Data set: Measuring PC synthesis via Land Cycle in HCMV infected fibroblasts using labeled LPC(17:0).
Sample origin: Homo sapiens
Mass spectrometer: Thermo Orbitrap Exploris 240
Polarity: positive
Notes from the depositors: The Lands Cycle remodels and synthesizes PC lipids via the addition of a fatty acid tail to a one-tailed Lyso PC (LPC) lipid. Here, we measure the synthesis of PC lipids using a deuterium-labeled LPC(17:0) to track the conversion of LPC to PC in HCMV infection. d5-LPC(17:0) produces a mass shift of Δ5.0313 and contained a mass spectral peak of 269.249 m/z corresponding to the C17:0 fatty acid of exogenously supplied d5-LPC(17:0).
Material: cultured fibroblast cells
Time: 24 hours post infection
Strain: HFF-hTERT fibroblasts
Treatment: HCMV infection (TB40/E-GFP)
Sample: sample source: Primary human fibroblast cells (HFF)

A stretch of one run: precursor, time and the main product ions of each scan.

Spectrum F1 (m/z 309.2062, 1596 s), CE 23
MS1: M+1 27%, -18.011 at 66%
128.9920 66
221.2495 56
276.7375 65
309.2052 100

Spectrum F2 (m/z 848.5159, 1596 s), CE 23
89.0598 59
105.0697 83
107.8878 45
133.0862 100
202.0888 79
225.1280 69
373.2186 55
600.1957 46
776.6343 54
827.0521 51

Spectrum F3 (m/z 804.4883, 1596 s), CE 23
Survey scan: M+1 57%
89.0598 79
105.0701 62
127.8554 44
133.0859 100
139.8795 44
202.0656 78
225.1274 44

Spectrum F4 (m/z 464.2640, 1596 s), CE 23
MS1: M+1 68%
58.8997 85
132.0254 94
137.9677 91
208.8821 100
242.9402 88
252.8889 87
374.3845 75
436.8661 80

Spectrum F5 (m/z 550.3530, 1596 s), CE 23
163.9871 99
178.9086 92
201.0701 92
373.2158 100

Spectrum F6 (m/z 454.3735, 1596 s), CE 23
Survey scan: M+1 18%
186.9420 59
324.7235 50
352.7817 54
353.2408 58
362.8638 62
394.8022 54
437.3464 100
440.8948 55

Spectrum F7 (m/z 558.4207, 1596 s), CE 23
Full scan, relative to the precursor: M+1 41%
89.0599 99
133.0865 100
263.2738 49
304.2383 61
375.8800 51

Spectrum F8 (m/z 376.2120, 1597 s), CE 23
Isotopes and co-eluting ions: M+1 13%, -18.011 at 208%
84.0983 82
135.9097 100
244.2893 79
362.7851 77
376.2092 86

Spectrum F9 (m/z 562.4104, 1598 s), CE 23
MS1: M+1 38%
71.9380 74
144.9282 86
148.0869 79
384.7917 100
394.3781 72
414.4962 86
494.0258 89
508.9859 82

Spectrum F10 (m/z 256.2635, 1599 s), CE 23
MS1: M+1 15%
256.2633 100

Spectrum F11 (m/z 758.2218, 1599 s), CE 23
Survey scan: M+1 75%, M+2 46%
221.0846 12
239.0955 16
281.0511 27
299.0618 100
341.0184 9
355.0705 34
359.0283 32
415.0367 37
429.0892 58
503.1071 55

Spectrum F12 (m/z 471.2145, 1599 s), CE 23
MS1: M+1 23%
54.4252 3
54.4918 3
57.5150 3
61.6618 3
78.0732 4
116.8221 3
164.3413 4
194.7270 3
375.2191 4
471.2144 100

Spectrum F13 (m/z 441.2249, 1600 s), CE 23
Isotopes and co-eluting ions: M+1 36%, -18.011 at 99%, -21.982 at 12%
63.8837 2
111.9140 1
119.0854 1
298.2568 2
360.7066 1
368.0035 2
441.2242 100

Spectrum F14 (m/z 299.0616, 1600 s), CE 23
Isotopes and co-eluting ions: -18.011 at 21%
73.9024 19
134.0446 17
134.9717 21
225.1270 100
299.0621 58

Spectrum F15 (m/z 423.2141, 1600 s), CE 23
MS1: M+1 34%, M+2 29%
89.0596 3
133.0859 2
146.0978 2
243.8361 2
293.7462 2
304.1805 2
341.1326 2
380.1609 2
381.0395 2
423.2142 100

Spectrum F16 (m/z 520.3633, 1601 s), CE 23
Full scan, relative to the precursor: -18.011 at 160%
60.0381 100
69.9407 86
107.9430 93
116.1061 80
188.2054 91
300.0605 95
387.8815 79
431.9226 99
452.8959 85
456.8201 83

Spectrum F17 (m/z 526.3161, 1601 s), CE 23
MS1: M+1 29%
64.0265 51
89.0598 93
133.0858 82
191.1285 50
220.1102 49
327.2002 100
328.2035 82
403.9915 53
464.7047 45

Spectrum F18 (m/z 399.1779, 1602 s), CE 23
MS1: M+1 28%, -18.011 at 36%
116.1070 1
134.1174 3
199.0730 2
296.2937 1
299.1614 1
308.0620 1
314.1423 1
381.0343 1
381.3552 1
399.1778 100

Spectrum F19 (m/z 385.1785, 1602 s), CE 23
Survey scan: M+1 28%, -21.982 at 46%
57.9937 6
189.0416 6
193.1582 7
236.9524 6
248.8831 6
271.8831 7
314.3194 6
324.8717 6
385.1779 100

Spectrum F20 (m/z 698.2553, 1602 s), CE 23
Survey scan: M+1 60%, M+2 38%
101.9889 38
149.0446 40
192.9612 37
221.0845 48
239.0956 41
268.0701 43
295.1033 87
323.0063 38
369.1232 100
648.0732 38

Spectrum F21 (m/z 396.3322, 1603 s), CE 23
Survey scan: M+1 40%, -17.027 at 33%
69.0251 37
70.9211 44
94.9681 38
116.1065 47
131.8744 40
133.9242 42
134.1179 58
378.3379 100

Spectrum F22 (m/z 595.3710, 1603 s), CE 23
145.8970 54
202.0887 100
230.1959 54
276.2784 53
305.3205 48
440.4670 51

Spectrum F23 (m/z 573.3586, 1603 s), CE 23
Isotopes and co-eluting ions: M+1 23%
89.0598 100
105.0697 53
133.0859 60
185.8526 39
412.8143 49
433.1891 47
537.8052 44

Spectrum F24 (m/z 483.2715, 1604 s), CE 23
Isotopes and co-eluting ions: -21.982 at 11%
74.0550 37
77.8923 38
88.0825 39
89.0597 84
133.0860 100
327.2021 79
367.3694 39
467.3575 93

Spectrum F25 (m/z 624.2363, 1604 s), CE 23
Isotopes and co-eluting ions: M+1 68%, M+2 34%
81.8742 81
91.9404 83
171.9845 89
183.0238 85
196.9641 84
239.0956 91
295.1033 93
352.3692 78
364.1087 87
369.1203 100

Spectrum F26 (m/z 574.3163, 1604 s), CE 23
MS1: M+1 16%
105.0703 49
109.8894 56
299.1644 100
304.2308 50
338.1646 54
366.1380 50
447.9836 61

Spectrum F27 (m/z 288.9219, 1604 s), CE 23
63.0629 25
64.0412 29
90.9767 75
158.9795 26
170.1491 25
202.0659 43
216.7847 24
220.9345 100
239.1125 25
256.2627 28

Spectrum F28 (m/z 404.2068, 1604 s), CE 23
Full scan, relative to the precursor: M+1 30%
61.9353 77
88.9780 100
107.0683 74
145.9538 71
304.3202 79
374.4500 80
404.2086 89

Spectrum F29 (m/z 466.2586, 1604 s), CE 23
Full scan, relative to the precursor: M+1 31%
102.0030 85
117.9475 76
128.8991 90
242.8047 100
270.8472 84
388.3621 84
402.2609 87

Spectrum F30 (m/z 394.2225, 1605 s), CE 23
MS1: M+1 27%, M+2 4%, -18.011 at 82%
119.8355 95
315.1536 100
336.2561 92

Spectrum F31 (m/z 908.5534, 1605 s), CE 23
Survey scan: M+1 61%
105.0697 71
133.0860 100
266.9761 48
329.1906 92
355.0700 71
644.6452 47
653.2324 47
667.1158 50
734.3087 50
786.2083 49

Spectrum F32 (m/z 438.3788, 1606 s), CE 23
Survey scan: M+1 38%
74.9188 49
178.9379 52
192.0868 48
239.1491 100
379.2865 49

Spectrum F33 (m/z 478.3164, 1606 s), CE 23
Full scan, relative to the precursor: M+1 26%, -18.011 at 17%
68.0433 97
148.9859 99
149.1082 100
214.0364 99
275.7780 96
335.9249 97
464.7652 91

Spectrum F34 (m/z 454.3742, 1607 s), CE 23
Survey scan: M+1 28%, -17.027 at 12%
89.0598 47
133.0859 73
139.8475 40
413.0112 50
437.3462 100

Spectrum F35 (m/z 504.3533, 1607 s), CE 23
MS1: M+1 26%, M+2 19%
79.9582 48
83.8954 45
139.9021 45
140.9210 53
202.0656 83
211.7796 59
299.0605 98
300.0617 65
416.0360 100

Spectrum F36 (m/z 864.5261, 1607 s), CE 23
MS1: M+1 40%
95.1072 36
105.0700 66
133.0860 100
138.1423 39
159.8750 38
167.2094 37
177.1136 42
180.0247 34
198.1063 36
724.1377 41

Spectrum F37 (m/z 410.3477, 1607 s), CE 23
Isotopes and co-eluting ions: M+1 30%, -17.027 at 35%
82.0658 55
92.8952 66
97.8983 66
114.0276 57
202.0656 100

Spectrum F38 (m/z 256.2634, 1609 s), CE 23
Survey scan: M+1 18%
256.2632 100

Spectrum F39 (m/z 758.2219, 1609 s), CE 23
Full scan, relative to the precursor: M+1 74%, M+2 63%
184.0735 14
221.0841 22
239.0948 23
281.0510 38
299.0615 100
355.0696 40
359.0284 39
415.0365 41
429.0884 66
503.1078 63

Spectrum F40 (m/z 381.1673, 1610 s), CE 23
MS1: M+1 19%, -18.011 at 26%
61.9355 2
69.9249 2
96.8985 2
103.0066 2
121.9136 2
124.1005 2
185.2140 2
209.1365 2
262.7171 2
381.1672 100

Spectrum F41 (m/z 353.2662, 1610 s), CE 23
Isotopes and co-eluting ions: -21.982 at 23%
52.3253 5
76.7771 5
147.2766 6
160.1944 6
175.3150 5
224.3460 5
243.4483 6
267.1047 5
284.3882 6
353.2664 100

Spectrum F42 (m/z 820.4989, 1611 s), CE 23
89.0598 89
105.0700 94
133.0858 100
209.9415 78
227.2653 87
318.7893 77
413.8695 74
471.0244 78
477.2794 84
616.4531 83

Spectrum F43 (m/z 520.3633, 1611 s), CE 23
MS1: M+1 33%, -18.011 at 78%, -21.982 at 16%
117.9431 100
140.8837 73
221.1270 86

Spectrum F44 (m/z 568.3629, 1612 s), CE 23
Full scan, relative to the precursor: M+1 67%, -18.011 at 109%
64.9773 100
105.0625 67
460.5472 72
518.4642 76

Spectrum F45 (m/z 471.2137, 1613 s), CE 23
68.9993 5
79.0191 6
264.0181 5
271.9934 6
405.3206 6
435.5199 6
471.2149 100

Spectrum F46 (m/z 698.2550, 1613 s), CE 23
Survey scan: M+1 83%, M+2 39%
105.9086 45
134.0072 45
198.0068 42
239.0951 84
295.1028 100
328.6951 41
369.1218 61
440.5109 40
533.6455 40
537.4862 44

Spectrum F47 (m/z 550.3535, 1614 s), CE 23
100.9214 82
136.8601 85
360.6938 78
387.3600 99
469.5637 100

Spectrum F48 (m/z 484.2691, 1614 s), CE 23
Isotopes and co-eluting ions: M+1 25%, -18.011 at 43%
63.9620 9
89.0598 12
112.0607 9
117.1557 10
133.0859 11
185.1253 11
219.9943 9
327.2015 10
467.3570 13
484.2749 100

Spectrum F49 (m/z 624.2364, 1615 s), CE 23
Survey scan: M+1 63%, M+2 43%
185.7735 71
201.0320 79
213.0331 77
239.0954 100
244.9200 80
431.6765 71
481.7925 78
500.5157 69
545.9234 70
575.6508 86

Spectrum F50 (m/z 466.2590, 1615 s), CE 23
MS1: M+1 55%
70.0683 55
160.8003 56
191.2460 52
202.0890 100
219.1801 53
223.9859 55
260.9827 53
383.1704 59

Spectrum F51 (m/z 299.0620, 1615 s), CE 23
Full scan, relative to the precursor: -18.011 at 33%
104.0263 49
197.1005 41
225.1277 100
299.0612 82

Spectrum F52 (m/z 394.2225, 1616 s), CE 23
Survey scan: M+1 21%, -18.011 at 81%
73.0421 100
185.9060 95
212.2666 90
351.7030 93

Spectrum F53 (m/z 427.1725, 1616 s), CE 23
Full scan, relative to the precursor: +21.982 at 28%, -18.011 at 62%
62.0647 6
69.0791 6
152.1846 5
311.2488 7
345.8223 5
351.2918 5
386.2186 6
419.7765 6
427.1717 100

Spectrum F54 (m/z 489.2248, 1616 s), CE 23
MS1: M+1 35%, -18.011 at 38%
96.0798 3
116.9706 3
416.1142 3
489.2255 100

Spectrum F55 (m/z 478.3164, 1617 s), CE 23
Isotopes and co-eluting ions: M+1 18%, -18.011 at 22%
66.9004 82
79.8927 76
91.9103 83
154.1155 79
169.0123 82
180.8280 77
296.1944 81
405.4171 100

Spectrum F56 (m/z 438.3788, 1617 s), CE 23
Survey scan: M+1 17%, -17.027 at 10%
54.9996 96
89.0600 100
235.8420 90
238.8038 88
271.1685 86

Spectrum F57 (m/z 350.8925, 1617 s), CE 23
56.7578 41
58.3260 43
58.4067 42
75.0838 43
90.9767 100
96.3002 46
103.4274 56
113.5386 50
176.2852 44
282.9048 62

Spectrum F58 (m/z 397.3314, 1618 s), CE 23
81.0699 21
90.8937 8
116.1072 19
127.1114 11
134.1175 16
155.1428 22
222.1674 8
380.3539 18
397.3295 100

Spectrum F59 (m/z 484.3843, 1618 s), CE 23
64.8943 63
86.9817 58
89.0596 86
209.1175 67
402.1741 56
467.3574 100

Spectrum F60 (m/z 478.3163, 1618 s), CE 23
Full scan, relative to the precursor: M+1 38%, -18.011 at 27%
52.0284 46
103.9143 58
125.1553 48
162.0056 46
202.0658 100
233.1527 50
257.0514 51
300.7911 52
316.8309 49
408.8057 49

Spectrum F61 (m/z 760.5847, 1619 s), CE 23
184.0733 100
281.0520 31
299.0620 64
300.0619 39
301.0601 32
417.0358 26
429.0896 26
431.0862 42
505.1058 44
760.5859 26

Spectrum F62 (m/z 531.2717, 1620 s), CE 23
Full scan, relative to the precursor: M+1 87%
129.9223 8
240.9773 7
531.2711 100

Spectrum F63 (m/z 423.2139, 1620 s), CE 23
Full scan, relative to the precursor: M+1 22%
88.0866 84
142.1031 100
171.1083 85
305.3243 84
355.7804 86

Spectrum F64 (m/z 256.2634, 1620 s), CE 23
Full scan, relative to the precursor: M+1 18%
256.2633 100

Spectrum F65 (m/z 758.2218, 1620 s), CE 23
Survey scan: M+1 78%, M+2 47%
184.0734 17
221.0851 13
239.0953 20
281.0512 38
299.0616 100
355.0700 38
359.0283 35
415.0366 54
429.0891 59
503.1072 57

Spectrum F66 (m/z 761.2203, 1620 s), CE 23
184.0733 100
281.0527 8
299.0626 16
300.0624 12
301.0594 12
416.0371 8
430.0900 7
431.0878 10
504.1090 10
506.1049 7

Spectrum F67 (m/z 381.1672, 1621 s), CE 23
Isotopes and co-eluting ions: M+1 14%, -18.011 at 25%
116.1067 2
201.0706 2
286.7374 2
297.2808 2
298.2298 2
314.9327 2
316.3090 2
357.0016 2
368.7604 2
381.1673 100

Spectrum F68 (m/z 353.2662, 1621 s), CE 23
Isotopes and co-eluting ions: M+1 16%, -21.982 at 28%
56.0501 2
71.0716 2
78.1127 2
105.0705 2
166.1521 2
353.2664 100

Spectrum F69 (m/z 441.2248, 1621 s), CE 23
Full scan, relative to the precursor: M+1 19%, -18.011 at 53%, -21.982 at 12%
69.0734 1
84.8751 1
136.8992 1
334.8630 1
344.8633 1
426.4317 1
441.2246 100

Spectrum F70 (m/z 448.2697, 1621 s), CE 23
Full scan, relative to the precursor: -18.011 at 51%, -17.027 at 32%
79.9195 75
106.9050 76
115.0002 75
115.9153 74
119.0675 66
198.0093 70
219.0711 68
317.0607 76
354.2285 77
430.1523 100

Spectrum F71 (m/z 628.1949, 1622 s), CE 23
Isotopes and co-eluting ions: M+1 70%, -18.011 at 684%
72.9355 80
77.0281 67
105.8812 100
263.8974 71
335.3307 73
358.2800 82
378.1313 73
477.0266 77

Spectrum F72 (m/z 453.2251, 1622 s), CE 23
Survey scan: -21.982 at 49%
71.9054 9
100.9105 9
216.8209 9
252.1756 9
453.2243 100

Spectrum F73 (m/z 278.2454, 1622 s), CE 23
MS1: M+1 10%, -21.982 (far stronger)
55.1312 4
133.5457 5
144.0244 3
228.7142 4
278.2453 100

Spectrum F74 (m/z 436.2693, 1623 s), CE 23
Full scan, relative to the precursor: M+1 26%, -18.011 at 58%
115.1143 91
167.0290 88
189.0060 84
266.8803 100
336.0873 90

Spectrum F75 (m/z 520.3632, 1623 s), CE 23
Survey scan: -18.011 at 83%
141.8474 63
141.9358 72
164.7928 64
208.2496 84
240.1060 69
277.0533 70
443.6882 100
502.8912 61

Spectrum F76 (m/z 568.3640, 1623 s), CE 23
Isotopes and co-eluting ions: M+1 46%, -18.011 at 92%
102.9183 92
280.8333 100
355.9449 99
551.0128 97

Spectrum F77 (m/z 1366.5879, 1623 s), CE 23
146.8435 91
345.9061 97
428.4151 100

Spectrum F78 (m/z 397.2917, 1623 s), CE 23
57.0699 59
81.0699 52
88.9781 53
116.1065 58
127.1116 87
134.1176 96
155.1431 85
368.1320 47
380.3536 68
397.2944 100

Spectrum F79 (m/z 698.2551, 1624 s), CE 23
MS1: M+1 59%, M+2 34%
75.8771 30
102.0564 29
119.8685 34
221.0847 54
239.0948 89
257.0235 33
295.1021 40
299.0613 37
369.1224 100
481.6791 33

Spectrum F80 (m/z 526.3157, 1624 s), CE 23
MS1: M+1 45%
61.9267 53
72.0264 46
95.9593 43
315.1696 48
327.2013 100
350.9665 50
461.2837 45

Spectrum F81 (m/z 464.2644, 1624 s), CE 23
127.8727 77
184.1250 75
202.0657 100
294.2505 71
321.0776 83
326.8172 72
391.4829 75

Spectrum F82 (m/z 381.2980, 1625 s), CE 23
113.8968 6
263.1196 6
360.7649 6
381.2989 100

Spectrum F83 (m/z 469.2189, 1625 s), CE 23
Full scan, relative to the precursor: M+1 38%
52.2151 7
53.4579 8
82.0904 9
99.8247 10
103.2420 10
194.6791 7
197.3341 10
198.3189 8
287.6426 8
469.2194 100

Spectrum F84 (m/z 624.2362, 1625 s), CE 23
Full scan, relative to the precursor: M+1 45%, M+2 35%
202.0889 100
297.3628 58
308.0934 53
344.7323 52
369.1220 55
499.9316 56
506.3632 53
547.3072 58
572.6082 54
619.9839 66

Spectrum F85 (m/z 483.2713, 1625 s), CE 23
81.1109 54
103.9031 60
133.0857 66
147.1214 64
177.1124 55
307.9990 55
467.3563 100

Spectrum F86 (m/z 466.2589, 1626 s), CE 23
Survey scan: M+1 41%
61.9243 88
67.0185 100
72.0466 98
211.8960 89
235.8383 97

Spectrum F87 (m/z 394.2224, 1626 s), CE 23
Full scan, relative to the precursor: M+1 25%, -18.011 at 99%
57.9705 100
61.0524 87
63.9672 82
79.0358 87

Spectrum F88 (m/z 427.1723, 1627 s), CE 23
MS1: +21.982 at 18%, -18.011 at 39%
145.0613 4
208.1856 6
371.2212 6
427.1730 100

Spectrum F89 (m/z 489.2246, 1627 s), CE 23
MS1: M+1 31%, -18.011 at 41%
52.9763 2
90.3684 2
93.7280 2
105.6433 2
128.4755 2
213.4733 2
216.3537 2
304.3944 2
377.1878 3
489.2252 100

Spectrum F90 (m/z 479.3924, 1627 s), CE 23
103.9599 88
127.9658 82
131.8977 79
160.8723 86
175.9307 86
190.0260 80
223.9938 99
284.9636 100
297.2025 88

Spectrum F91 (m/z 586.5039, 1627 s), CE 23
133.0862 100
316.6570 77
356.4316 82
412.2564 70

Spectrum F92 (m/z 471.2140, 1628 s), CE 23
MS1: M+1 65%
79.9766 6
160.1244 7
202.0656 10
398.3430 6
403.2958 6
417.1390 6
420.4260 6
471.2142 100

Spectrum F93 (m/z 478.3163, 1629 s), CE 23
75.0694 75
133.9312 85
138.1846 89
142.0261 100
161.1257 83
170.1139 78
173.8388 76
243.1867 84
379.9160 77

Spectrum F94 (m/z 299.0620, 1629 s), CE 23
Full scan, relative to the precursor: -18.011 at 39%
56.9246 27
65.9902 27
82.0234 25
84.0094 27
94.1072 28
114.8463 27
115.0290 30
116.0640 28
225.1276 100
299.0616 75

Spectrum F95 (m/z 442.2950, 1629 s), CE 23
72.0633 31
81.9111 27
88.0026 27
158.9883 25
193.2070 25
221.7658 27
234.8800 30
255.0935 31
358.0866 31
442.3011 100

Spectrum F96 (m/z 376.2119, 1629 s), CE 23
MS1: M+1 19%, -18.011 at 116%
124.9558 73
138.1595 84
144.8161 68
289.8794 100

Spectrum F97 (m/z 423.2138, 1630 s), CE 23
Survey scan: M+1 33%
109.8876 3
118.0811 2
133.0859 4
139.0189 2
189.1388 2
231.9587 2
423.2139 100

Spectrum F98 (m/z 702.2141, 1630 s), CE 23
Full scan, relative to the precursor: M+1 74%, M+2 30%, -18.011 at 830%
121.0736 74
303.9197 94
355.0699 100
364.9089 76

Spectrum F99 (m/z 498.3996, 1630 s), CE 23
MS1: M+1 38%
62.9650 60
88.9783 77
111.1123 64
133.0862 71
134.9322 57
431.1690 100

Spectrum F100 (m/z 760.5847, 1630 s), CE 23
184.0733 100
239.0950 17
299.0622 45
300.0613 30
301.0598 22
355.0701 21
429.0883 18
431.0876 20
505.1065 32
760.5856 29

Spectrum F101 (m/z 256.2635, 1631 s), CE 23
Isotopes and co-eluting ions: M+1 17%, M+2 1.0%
256.2632 100

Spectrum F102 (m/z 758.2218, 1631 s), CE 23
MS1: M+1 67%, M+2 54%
225.0434 14
239.0949 23
281.0510 37
299.0616 100
341.0186 14
355.0698 51
359.0284 40
415.0365 45
429.0886 68
503.1074 64

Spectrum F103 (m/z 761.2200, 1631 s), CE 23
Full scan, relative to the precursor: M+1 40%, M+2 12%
184.0735 100
299.0626 18
300.0634 12
301.0595 9
356.0722 8
430.0901 10
431.0849 8
432.0874 10
505.1060 8
506.1060 14

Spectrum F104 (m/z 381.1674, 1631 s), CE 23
273.9508 2
381.1673 100

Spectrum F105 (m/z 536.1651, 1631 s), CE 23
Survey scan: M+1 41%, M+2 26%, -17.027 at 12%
99.0529 18
108.9389 17
112.0847 21
196.0404 18
281.0507 39
299.0617 100
415.0371 26
494.1304 18
503.1086 19

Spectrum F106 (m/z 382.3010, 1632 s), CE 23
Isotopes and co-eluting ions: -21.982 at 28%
209.0902 5
296.0715 5
306.6978 5
382.3012 100

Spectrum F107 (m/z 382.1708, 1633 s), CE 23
58.0813 7
141.0467 6
246.0372 8
334.1983 7
359.1336 7
363.9708 7
382.1707 100

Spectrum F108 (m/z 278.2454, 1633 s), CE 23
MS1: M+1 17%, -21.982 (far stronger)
57.9800 17
77.0799 17
121.8612 16
149.0234 34
156.8377 19
184.0437 19
196.9615 18
278.2454 100

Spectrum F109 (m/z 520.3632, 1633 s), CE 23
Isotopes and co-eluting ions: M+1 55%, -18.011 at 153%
61.0619 97
115.9621 84
142.9276 80
144.8781 85
254.8452 82
269.1762 77
300.0628 87
310.0497 79
424.8328 100

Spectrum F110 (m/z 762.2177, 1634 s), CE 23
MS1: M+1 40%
85.0309 17
101.1324 18
107.9671 25
184.0732 100
299.0605 19
300.0602 25
333.8755 18
446.2223 18
566.0693 17
577.5177 97

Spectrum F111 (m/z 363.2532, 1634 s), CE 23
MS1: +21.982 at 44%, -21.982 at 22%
68.8941 52
74.1013 56
74.9454 69
233.0544 100
287.2482 54
322.9982 55

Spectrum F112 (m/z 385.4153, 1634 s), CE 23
107.9968 90
147.1861 100
269.1891 99
270.8458 92

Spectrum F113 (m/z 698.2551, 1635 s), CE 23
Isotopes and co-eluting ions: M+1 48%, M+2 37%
123.8462 45
205.0243 39
209.0296 39
221.0846 80
239.0944 82
295.1027 90
369.1213 100
380.3471 37
437.9326 40
576.6266 35

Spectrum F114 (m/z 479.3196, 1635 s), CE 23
103.8504 89
108.1436 90
128.0631 78
152.0506 86
159.1613 81
421.2206 82
455.4620 100

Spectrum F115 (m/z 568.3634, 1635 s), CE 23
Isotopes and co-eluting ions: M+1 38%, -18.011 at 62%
76.7734 76
89.7776 79
94.5756 100
175.5574 84
195.9654 96
269.1161 87
283.5606 86

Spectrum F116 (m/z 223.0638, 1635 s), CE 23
68.9875 17
78.0312 15
113.9742 14
127.8269 15
171.0345 16
223.0635 100

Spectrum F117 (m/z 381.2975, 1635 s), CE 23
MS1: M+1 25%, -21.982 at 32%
62.9662 1
68.0501 1
144.8877 1
150.0605 1
162.8817 1
204.9490 1
209.1721 1
224.8801 1
337.3186 1
381.2975 100

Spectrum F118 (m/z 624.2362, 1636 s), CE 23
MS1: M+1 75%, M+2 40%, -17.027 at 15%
79.9152 51
138.1297 51
188.1465 52
202.0889 100
238.8046 53
239.0946 62
295.1039 53
369.1213 73
395.0152 60
470.8531 53
